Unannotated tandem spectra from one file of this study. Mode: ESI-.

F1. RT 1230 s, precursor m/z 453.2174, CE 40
strong (>30%): 80.965

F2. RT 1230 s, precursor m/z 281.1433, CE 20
strong (>30%): 281.143
weak (<5%): 96.960

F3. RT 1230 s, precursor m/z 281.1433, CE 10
strong (>30%): 281.143

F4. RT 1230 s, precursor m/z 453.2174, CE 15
strong (>30%): 453.217
weak (<5%): 80.965

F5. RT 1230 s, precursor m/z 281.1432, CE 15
strong (>30%): 281.143

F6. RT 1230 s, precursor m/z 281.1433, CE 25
strong (>30%): 281.143
medium (5-30%): 96.960

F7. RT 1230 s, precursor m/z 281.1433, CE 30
strong (>30%): 96.960 281.143

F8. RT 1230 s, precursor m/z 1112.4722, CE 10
strong (>30%): 405.119
medium (5-30%): 175.025

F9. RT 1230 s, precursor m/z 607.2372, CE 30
strong (>30%): 126.904 154.995 541.264 563.245
medium (5-30%): 96.959 113.023 133.013 153.016 193.034 215.016 257.027 540.252 542.268 562.235 564.250 573.139
weak (<5%): 72.992 116.927 155.998 175.023 187.006 216.020 481.244 563.182

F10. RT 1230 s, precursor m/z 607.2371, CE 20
strong (>30%): 126.904 541.264 562.234 563.244
medium (5-30%): 96.959 113.023 154.995 215.016 540.252 542.267 563.182 564.249
weak (<5%): 175.023 187.006 193.034 561.232 573.139

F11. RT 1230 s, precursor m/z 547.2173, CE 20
strong (>30%): 479.229 547.217
medium (5-30%): 501.211
weak (<5%): 113.024 175.025

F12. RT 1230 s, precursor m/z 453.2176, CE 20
strong (>30%): 453.217
medium (5-30%): 80.965

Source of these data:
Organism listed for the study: Homo sapiens
Study: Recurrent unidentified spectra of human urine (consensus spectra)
